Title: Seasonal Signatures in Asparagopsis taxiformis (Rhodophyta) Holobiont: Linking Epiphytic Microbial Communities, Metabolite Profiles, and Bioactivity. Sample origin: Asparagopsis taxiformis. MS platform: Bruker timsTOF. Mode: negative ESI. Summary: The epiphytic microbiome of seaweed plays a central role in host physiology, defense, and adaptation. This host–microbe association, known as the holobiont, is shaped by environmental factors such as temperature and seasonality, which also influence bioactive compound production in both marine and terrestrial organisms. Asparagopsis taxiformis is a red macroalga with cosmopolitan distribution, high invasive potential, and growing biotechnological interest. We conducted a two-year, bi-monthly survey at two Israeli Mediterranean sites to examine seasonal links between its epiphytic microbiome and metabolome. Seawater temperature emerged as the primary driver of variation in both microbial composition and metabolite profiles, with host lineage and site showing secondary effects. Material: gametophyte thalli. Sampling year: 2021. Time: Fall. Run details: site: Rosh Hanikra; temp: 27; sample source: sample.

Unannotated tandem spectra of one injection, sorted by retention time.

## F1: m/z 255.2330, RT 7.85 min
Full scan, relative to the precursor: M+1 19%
strong (>30%): 255.2337

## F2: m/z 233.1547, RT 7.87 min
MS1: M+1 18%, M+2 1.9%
strong (>30%): 233.1546
weak (<5%): 218.1276

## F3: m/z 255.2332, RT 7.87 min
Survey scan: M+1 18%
strong (>30%): 255.2351

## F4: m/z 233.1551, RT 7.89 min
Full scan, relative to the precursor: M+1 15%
strong (>30%): 233.1554
weak (<5%): 233.6198

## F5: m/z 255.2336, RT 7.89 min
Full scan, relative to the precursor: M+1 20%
strong (>30%): 255.2323

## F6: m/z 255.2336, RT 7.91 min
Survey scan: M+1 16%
strong (>30%): 255.2336

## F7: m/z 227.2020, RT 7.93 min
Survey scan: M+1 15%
strong (>30%): 227.2020
medium (5-30%): 188.9393

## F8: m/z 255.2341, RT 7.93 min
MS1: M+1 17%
strong (>30%): 255.2338
medium (5-30%): 176.9272 188.7915

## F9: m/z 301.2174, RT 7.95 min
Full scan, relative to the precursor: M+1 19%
strong (>30%): 255.2321

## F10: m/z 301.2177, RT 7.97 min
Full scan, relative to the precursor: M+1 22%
strong (>30%): 241.2126 301.2216

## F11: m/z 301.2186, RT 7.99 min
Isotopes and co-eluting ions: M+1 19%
strong (>30%): 300.2043 301.2039

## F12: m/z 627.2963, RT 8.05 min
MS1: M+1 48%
strong (>30%): 567.2767

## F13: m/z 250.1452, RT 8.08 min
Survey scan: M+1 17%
strong (>30%): 250.1445
weak (<5%): 188.9402

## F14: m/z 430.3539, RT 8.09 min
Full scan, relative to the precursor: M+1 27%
strong (>30%): 210.1501

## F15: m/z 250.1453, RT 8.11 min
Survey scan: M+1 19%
strong (>30%): 250.1458

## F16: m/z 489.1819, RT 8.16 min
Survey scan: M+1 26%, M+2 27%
strong (>30%): 126.9040

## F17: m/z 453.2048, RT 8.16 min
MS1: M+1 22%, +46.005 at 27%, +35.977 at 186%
strong (>30%): 408.1805

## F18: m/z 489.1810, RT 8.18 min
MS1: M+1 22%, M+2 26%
strong (>30%): 117.9272

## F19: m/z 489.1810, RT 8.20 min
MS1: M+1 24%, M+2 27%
strong (>30%): 407.2683 429.2488

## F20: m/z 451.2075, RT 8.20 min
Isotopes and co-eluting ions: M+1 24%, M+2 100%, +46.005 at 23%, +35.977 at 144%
strong (>30%): 389.2654 407.2692

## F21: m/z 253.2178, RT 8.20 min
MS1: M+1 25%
strong (>30%): 253.2163

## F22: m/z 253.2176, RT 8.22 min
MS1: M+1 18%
strong (>30%): 253.2178
medium (5-30%): 132.4704

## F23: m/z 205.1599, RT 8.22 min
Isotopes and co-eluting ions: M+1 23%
strong (>30%): 205.1598
weak (<5%): 189.1213

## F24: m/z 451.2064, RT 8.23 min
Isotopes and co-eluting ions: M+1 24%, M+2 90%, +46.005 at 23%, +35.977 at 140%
strong (>30%): 334.9022 367.2416 407.2608

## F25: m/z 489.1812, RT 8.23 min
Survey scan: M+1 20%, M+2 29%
strong (>30%): 407.2676

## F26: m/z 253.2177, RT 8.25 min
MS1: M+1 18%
strong (>30%): 253.2171

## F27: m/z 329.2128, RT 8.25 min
strong (>30%): 329.2130
medium (5-30%): 311.2806

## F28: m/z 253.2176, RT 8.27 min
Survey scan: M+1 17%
strong (>30%): 253.2182

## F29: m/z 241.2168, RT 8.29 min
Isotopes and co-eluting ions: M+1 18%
strong (>30%): 241.2189

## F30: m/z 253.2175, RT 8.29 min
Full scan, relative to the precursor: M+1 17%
strong (>30%): 253.2170

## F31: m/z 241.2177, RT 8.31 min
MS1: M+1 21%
strong (>30%): 241.2175
medium (5-30%): 103.7914

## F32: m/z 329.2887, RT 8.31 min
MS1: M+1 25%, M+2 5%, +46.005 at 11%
strong (>30%): 329.2889
medium (5-30%): 311.2774 313.2552

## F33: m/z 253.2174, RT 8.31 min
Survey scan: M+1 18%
strong (>30%): 253.2164

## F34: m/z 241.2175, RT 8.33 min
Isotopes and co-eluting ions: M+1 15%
strong (>30%): 241.2178

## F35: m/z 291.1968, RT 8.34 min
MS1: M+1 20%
strong (>30%): 291.1923

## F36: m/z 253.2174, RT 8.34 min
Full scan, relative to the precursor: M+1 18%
strong (>30%): 253.2175

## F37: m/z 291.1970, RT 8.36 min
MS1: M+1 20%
strong (>30%): 221.1526 291.1948
medium (5-30%): 252.0735

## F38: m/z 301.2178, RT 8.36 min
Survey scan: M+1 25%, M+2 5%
strong (>30%): 241.2170 301.2174

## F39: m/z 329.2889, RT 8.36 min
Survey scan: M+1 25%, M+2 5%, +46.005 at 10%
strong (>30%): 329.2895
medium (5-30%): 311.2773 313.2457

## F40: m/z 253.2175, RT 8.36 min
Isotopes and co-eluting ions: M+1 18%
strong (>30%): 253.2175

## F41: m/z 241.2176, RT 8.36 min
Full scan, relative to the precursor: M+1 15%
strong (>30%): 222.0655 241.2185

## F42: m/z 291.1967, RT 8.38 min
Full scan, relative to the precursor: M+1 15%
strong (>30%): 291.1981

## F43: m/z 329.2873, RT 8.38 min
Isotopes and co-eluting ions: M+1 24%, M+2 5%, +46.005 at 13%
strong (>30%): 329.2885
medium (5-30%): 311.2778 313.2552

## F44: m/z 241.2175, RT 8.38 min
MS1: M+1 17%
strong (>30%): 241.2178

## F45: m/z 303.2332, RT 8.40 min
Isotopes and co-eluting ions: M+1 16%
strong (>30%): 302.2183 303.2323

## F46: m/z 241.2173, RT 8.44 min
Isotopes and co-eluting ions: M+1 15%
strong (>30%): 241.2172

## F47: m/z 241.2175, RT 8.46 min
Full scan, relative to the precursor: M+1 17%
strong (>30%): 241.2177

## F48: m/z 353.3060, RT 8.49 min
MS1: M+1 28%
strong (>30%): 353.3076

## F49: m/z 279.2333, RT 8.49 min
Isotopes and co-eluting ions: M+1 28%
strong (>30%): 279.2325

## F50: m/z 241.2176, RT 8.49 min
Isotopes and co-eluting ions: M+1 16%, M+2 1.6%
strong (>30%): 241.2174
weak (<5%): 112.9881

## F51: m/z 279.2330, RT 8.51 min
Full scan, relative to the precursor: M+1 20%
strong (>30%): 279.2328

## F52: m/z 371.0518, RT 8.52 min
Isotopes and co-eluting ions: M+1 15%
strong (>30%): 371.0522
medium (5-30%): 126.9057 293.2561

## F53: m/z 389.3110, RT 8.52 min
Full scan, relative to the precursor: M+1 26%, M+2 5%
strong (>30%): 329.2879 344.8272

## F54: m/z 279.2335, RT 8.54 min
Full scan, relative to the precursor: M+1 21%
strong (>30%): 279.2333

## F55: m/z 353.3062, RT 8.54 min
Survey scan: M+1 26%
strong (>30%): 353.3062

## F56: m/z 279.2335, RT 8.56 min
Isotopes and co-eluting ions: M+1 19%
strong (>30%): 279.2335
weak (<5%): 219.1751

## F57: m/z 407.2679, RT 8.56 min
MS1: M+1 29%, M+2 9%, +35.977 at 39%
strong (>30%): 389.2552 407.2660
medium (5-30%): 390.2517 390.2610
weak (<5%): 297.1443

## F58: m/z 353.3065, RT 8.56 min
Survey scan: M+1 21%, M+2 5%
strong (>30%): 353.3089
medium (5-30%): 335.2938

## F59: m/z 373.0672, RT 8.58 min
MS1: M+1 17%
strong (>30%): 126.9055 373.0676
medium (5-30%): 296.2602

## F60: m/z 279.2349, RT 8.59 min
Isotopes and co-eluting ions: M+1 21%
strong (>30%): 279.2329
medium (5-30%): 123.0805 230.2296

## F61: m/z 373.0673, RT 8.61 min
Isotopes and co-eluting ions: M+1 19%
strong (>30%): 126.9046 373.0673
weak (<5%): 245.1549

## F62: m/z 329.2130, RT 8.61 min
strong (>30%): 311.2809 313.2563 329.2116
medium (5-30%): 314.2585

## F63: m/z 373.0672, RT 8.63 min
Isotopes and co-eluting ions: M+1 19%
strong (>30%): 126.9047 373.0672
medium (5-30%): 245.1569

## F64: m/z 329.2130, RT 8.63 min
strong (>30%): 311.2803 329.2128
medium (5-30%): 313.2472 313.2581 314.2630

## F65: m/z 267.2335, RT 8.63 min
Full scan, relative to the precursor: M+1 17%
strong (>30%): 267.2331

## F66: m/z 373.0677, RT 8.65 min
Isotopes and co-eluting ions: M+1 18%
strong (>30%): 373.0676
medium (5-30%): 126.9056 246.1509
weak (<5%): 230.1310

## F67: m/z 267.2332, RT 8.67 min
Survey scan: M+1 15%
strong (>30%): 267.2330

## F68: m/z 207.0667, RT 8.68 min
strong (>30%): 206.1638

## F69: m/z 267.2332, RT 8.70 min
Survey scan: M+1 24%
strong (>30%): 267.2334

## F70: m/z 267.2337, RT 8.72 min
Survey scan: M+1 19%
strong (>30%): 267.2343

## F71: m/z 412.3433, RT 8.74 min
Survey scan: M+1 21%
strong (>30%): 329.2864

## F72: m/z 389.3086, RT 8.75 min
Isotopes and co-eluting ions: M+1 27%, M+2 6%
strong (>30%): 246.8965 329.2841 330.2891

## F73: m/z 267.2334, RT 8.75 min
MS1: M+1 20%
strong (>30%): 267.2314

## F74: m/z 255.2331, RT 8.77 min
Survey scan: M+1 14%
strong (>30%): 255.2333
medium (5-30%): 154.9466

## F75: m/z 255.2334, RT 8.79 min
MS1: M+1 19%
strong (>30%): 255.2326

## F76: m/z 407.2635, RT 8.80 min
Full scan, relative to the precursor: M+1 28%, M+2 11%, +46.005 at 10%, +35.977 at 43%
strong (>30%): 389.2541 390.2568 407.2622
medium (5-30%): 152.9666 300.8766 381.8088 391.2542

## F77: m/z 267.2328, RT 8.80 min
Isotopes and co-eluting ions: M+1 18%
strong (>30%): 267.2335

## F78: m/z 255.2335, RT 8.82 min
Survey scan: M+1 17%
strong (>30%): 255.2326

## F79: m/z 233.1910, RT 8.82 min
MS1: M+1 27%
strong (>30%): 233.1903
medium (5-30%): 217.1610

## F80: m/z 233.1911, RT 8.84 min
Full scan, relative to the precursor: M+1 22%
strong (>30%): 233.1901
medium (5-30%): 233.1558

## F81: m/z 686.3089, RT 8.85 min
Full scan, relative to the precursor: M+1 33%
strong (>30%): 126.9055 312.2903 484.1475

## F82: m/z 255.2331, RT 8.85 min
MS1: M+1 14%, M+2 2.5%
strong (>30%): 255.2333

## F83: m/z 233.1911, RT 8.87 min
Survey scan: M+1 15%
strong (>30%): 233.1913

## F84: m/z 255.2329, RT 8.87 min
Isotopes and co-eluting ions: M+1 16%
strong (>30%): 255.2332
medium (5-30%): 157.5456

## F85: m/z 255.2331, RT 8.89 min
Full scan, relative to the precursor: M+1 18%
strong (>30%): 255.2333
weak (<5%): 180.1104

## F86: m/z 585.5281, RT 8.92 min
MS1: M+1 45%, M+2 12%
strong (>30%): 255.2333
medium (5-30%): 256.2370

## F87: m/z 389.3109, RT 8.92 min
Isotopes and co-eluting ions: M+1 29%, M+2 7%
strong (>30%): 157.0861 255.2343 329.2877

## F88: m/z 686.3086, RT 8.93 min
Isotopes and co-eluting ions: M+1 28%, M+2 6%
strong (>30%): 126.9058 615.2806 641.5718

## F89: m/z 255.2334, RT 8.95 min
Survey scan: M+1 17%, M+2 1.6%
strong (>30%): 255.2335
weak (<5%): 237.2182

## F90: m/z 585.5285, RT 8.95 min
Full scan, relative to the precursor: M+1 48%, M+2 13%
strong (>30%): 255.2334
medium (5-30%): 256.2367

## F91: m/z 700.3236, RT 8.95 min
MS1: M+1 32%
strong (>30%): 312.2916 641.5759
medium (5-30%): 255.2376 264.9906 516.2916 642.5784
